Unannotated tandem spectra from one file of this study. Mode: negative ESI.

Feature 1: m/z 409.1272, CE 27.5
59.0124 45
71.0124 12
96.9586 81
109.0281 24
147.0439 13
150.0310 9
165.0545 14
191.0342 11
209.0456 12
241.0022 37
259.0131 14
349.1877 15
391.0342 23
409.1274 100

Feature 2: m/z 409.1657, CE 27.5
77.0382 2
89.0382 4
95.0488 5
105.0332 19
117.0333 3
123.0439 2
133.0283 100
135.0439 2
177.0184 42
409.1663 6

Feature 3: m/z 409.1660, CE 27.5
77.0382 2
89.0383 3
95.0488 5
105.0332 18
133.0283 100
134.0354 3
135.0441 3
177.0185 44
409.1659 6

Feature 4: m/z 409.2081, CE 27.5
59.0124 100
71.0124 21
73.0281 7
85.0281 10
89.0229 16
96.9587 20
101.0230 21
113.0231 13
119.0336 7
147.0439 7
161.0445 21
179.0552 5
241.0020 8
349.1869 74

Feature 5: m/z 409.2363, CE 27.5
59.0124 3
78.9576 59
96.9681 5
152.9947 100
171.0049 3
255.2330 2
325.1863 3
327.1815 3
409.2366 15

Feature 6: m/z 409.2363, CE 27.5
78.9576 65
96.9681 5
150.9792 2
152.9947 100
171.0055 2
255.2330 2
409.2364 15

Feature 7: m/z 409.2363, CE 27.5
78.9576 64
96.9682 5
152.9947 100
171.0054 3
255.2327 3
409.2365 17

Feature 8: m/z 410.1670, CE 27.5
85.0281 8
88.0390 5
93.0332 3
146.0812 2
191.0554 100
192.0587 2
218.1030 8

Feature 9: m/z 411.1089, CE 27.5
93.0331 7
96.9587 23
109.0282 13
125.0232 64
137.0232 22
139.0389 16
165.0184 14
167.0341 18
179.0341 14
219.0659 11
231.0661 13
305.0668 100
317.0665 9
323.0558 11

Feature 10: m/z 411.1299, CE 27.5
71.0488 8
72.9916 14
99.0801 5
113.0231 8
119.0489 15
129.0909 28
137.0597 5
181.0497 4
209.0446 6
265.1446 8
293.1397 5
339.1454 8
367.1396 9
411.1301 100

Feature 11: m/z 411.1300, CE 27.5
72.9917 100
129.0909 5
149.0598 6
165.0547 5
167.0704 2
190.0629 5
221.1544 2
231.1387 4
233.1543 3
247.1338 51
261.1495 5
293.1396 9
295.1548 5
411.1310 20

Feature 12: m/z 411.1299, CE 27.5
71.0488 7
73.0281 7
96.9587 6
98.9547 5
113.0230 5
119.0489 19
125.0231 8
129.0908 22
137.0597 10
165.0548 9
181.0500 9
215.1438 6
311.1505 5
411.1296 100

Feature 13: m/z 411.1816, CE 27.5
95.0488 5
105.0332 19
123.0439 2
133.0283 100
134.0354 4
177.0184 45
411.1814 7

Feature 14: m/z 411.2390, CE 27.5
59.0124 9
78.9576 20
80.9616 4
85.0278 4
101.0230 8
152.9947 24
153.9984 7
154.9991 10
160.8409 8
161.0445 18
162.8381 19
249.1859 100
250.1898 5
411.2417 5

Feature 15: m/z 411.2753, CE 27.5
59.0124 100
78.9576 5
107.0489 7
119.0489 2
121.0282 2
152.9947 5
154.9989 2
337.2538 3

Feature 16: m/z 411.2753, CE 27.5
59.0124 100
78.9576 2
152.9946 2

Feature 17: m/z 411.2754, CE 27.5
65.0383 4
81.0331 5
83.0488 11
93.0332 100
107.0488 5
111.0438 31
121.0284 2
137.0233 85
155.0340 92
255.2330 27

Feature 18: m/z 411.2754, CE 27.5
59.0124 100
78.9575 6
85.0282 3
152.9948 9
153.9982 2
154.9989 5

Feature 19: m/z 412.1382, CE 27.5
59.0124 60
61.9869 57
71.0124 47
73.0281 31
78.9577 77
93.0332 28
173.0445 100
174.0477 27
213.0168 91
219.1385 85
220.1426 69
249.1501 59
368.2529 26
412.1398 52

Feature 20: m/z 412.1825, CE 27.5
61.9869 100
93.0331 5
96.9587 4
137.0231 4

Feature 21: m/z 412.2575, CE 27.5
59.0124 100
60.0158 8
78.9574 2
107.0490 12
108.0524 5
119.0489 5
121.0281 4
154.9991 2
175.1118 2
176.1148 2
338.2575 6
350.2577 5
412.2577 63

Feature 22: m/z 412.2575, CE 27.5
59.0124 100
60.0158 8
78.9574 2
107.0490 12
108.0524 5
119.0489 5
121.0281 4
154.9991 2
175.1118 2
176.1148 2
338.2575 6
350.2577 5
412.2577 63

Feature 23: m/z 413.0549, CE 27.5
79.9560 3
96.9587 100
108.0203 25
123.0439 13
152.0104 60
167.0340 70
245.0125 6
413.0552 24

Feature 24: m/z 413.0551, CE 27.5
79.9559 5
93.0331 100
96.9587 75
108.0203 5
122.9745 5
123.0439 2
137.0232 90
138.0265 2
150.0312 2
152.0104 9
167.0340 12
181.1227 2
275.0233 17
413.0551 36

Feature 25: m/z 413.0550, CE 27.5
59.0124 3
71.0123 4
79.9560 3
93.0332 98
96.9587 100
101.0229 4
122.9744 3
137.0232 95
163.0756 6
191.0555 5
207.0656 7
275.0233 10
377.1822 13
413.0557 44

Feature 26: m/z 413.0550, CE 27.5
57.0332 4
59.0124 4
96.9587 16
99.0438 4
108.0204 2
109.0282 78
153.0182 100
154.0214 2
413.0551 6

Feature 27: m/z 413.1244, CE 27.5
59.0124 100
151.0029 2

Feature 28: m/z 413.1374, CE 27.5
59.0124 63
72.9917 26
96.9586 48
109.0285 26
140.8845 25
251.1322 22
315.1604 75
359.1476 100
377.1579 99

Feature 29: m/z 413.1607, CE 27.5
65.9971 7
67.0174 4
69.0331 2
79.0175 3
81.0331 30
95.0124 10
97.0281 2
107.0125 23
108.0206 3
123.0075 13
125.0231 32
151.0025 100
152.0075 2
413.1605 9

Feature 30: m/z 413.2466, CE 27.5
54.0429 22
59.0125 87
61.9024 26
68.9831 29
147.8366 28
151.0033 45
183.0114 45
301.0273 32
339.1998 100
391.3356 32

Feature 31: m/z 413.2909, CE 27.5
59.0124 100

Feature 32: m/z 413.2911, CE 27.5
59.0124 100

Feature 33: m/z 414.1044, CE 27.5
71.0124 7
93.0331 8
115.0023 9
118.0285 10
136.0392 100
137.0233 4
137.0426 2
164.0707 6
208.0610 11
252.0513 13
414.1046 29

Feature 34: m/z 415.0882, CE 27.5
59.0124 3
60.9917 14
88.9866 100
96.9588 3
163.1117 3

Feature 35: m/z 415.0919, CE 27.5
59.0124 12
89.0230 7
96.9587 92
111.0802 20
121.0282 9
134.0361 15
149.0233 26
155.0703 23
177.0185 6
193.0139 10
193.0500 22
259.0129 26
397.0197 6
415.0913 100

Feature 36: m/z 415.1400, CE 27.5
65.9971 6
67.0175 5
69.0332 3
81.0331 25
95.0124 10
107.0124 12
108.0203 5
109.0282 12
123.0075 12
123.0436 3
125.0231 33
151.0025 100
152.0105 7
153.0182 20

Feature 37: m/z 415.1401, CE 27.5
59.0124 10
136.0154 13
151.0389 18
159.0440 8
160.0519 44
173.0599 7
174.0315 7
175.0756 26
187.0393 23
188.0471 9
202.0629 6
203.0710 8
310.0844 6
325.1083 100

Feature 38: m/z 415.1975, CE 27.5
59.0124 99
71.0124 63
71.0488 19
85.0280 17
89.0230 53
97.0279 7
101.0230 33
113.0231 23
115.0387 100
119.0336 21
191.1434 25
235.1334 21
253.1441 8
415.1986 7

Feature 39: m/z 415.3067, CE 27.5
59.0124 100
117.0334 7
119.0491 8
145.0284 14
206.9200 3
207.2310 3
217.1684 2
248.8869 2
267.2956 2

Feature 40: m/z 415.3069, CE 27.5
59.0125 100
117.0333 6
119.0490 6
121.0285 2
145.0284 13
163.0394 3

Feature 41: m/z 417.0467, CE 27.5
109.0281 26
119.0490 4
147.0440 20
153.0183 5
159.0441 27
174.0311 3
175.0391 10
176.0110 2
178.9979 4
191.0342 25
219.0294 100
220.0330 4
263.0197 18
269.0819 12

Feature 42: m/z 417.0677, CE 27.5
59.0124 2
60.9917 13
88.9866 100
165.0183 9
167.0702 2
327.0728 6

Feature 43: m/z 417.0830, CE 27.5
109.0281 68
129.0333 3
146.0367 3
147.0440 28
158.0364 3
159.0441 100
160.0476 3
175.0389 3
191.0339 4
219.0293 13
252.0788 3
269.0820 44
270.0858 3
357.0620 3

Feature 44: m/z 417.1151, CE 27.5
73.0280 19
83.0487 9
93.0331 48
99.0074 7
99.0437 6
110.0234 18
111.0186 6
111.0438 20
137.0232 15
143.0334 4
155.0338 11
173.0446 100
200.0556 9
243.0621 47

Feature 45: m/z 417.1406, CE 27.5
59.0124 70
71.0124 75
73.0281 13
85.0281 11
89.0230 100
97.0281 13
99.0073 18
101.0230 19
108.0203 54
125.0231 49
131.0338 13
149.0444 15
233.0664 41
293.0880 42

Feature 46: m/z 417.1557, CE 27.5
59.0124 7
65.9971 4
67.0174 3
81.0332 17
95.0124 8
107.0123 9
108.0203 7
109.0281 64
123.0074 9
125.0231 23
151.0026 68
152.0108 7
153.0182 100
417.1511 4

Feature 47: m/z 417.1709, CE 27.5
59.0124 12
130.0410 8
131.0490 83
143.0490 10
148.0519 9
159.0441 100
160.0522 12
173.0233 27
185.0602 7
187.0393 64
188.0470 88
229.1230 34
373.1818 9
417.1708 79

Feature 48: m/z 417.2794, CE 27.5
59.0124 35
71.0124 6
73.0280 3
89.0228 4
101.0229 4
113.0229 2
173.0449 3
211.1334 4
212.1372 3
213.1387 2
221.0820 2
357.1357 3
381.1893 5
417.2798 100

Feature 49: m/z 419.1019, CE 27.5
59.0124 11
61.9870 12
71.0124 6
74.9896 7
85.0282 3
89.0228 4
101.0229 4
110.0232 3
120.9952 100
161.0448 8
167.0339 3
169.0320 18
257.0491 9
419.1014 74

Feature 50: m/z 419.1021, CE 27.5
58.9946 14
59.0124 11
71.0124 9
85.0279 6
87.0073 15
89.0232 5
101.0229 7
102.9845 100
153.0005 16
154.0082 9
161.0444 6
169.0318 12
249.0612 8
283.0495 98

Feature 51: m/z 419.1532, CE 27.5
99.9244 22
100.9323 2
115.9195 8
116.9272 100
117.9274 3
201.9722 5
205.9670 5
219.9824 5
237.9569 3
245.9623 5
375.1643 14
389.1427 8
401.1422 3
419.1535 64

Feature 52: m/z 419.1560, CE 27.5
59.0124 100
71.0124 11
73.0281 11
89.0231 5
96.9587 34
99.0073 7
115.0023 8
122.0360 8
161.0450 3
182.0574 21
197.0812 61
204.9984 36
223.0095 4
305.0672 6

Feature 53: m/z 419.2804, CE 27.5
117.0333 22
118.0411 9
119.0489 31
121.0282 8
123.0434 2
133.0281 2
145.0283 50
162.0314 3
163.0391 14
419.2807 100

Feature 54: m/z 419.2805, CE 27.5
117.0333 27
118.0413 9
119.0490 35
121.0282 9
123.0436 2
133.0280 2
145.0284 53
146.0316 1
162.0310 4
163.0391 14
419.2807 100

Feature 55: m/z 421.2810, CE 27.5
59.0124 100
60.0158 4
61.0166 3
91.0387 4
287.2230 16
299.1925 2
335.2135 2
376.2208 3
377.2242 23

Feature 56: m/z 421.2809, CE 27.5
59.0124 100
72.9917 2
91.0387 5
227.2014 9
287.2231 3

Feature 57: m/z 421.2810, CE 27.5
59.0124 100
72.9916 4
85.0281 4
87.0073 7
91.0386 5
115.0024 7
157.0132 5
165.1273 4
175.0239 4
191.1069 7
219.1392 5
227.2010 11
263.1654 17
289.2172 3

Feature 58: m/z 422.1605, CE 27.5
58.0284 5
74.0233 14
86.0234 6
99.0549 13
128.0341 37
143.0451 53
160.0064 15
177.0334 5
179.0453 11
210.0878 10
254.0782 14
272.0891 20
288.0662 8
306.0767 100

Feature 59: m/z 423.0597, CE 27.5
78.9576 2
79.9559 2
96.9587 100
163.1118 8

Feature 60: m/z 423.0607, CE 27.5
79.9559 3
80.9638 3
96.9587 100
113.0231 2
241.0022 31
367.1398 2
423.0607 56

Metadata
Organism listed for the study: Ginkgo biloba
MS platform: Q Exactive
Study: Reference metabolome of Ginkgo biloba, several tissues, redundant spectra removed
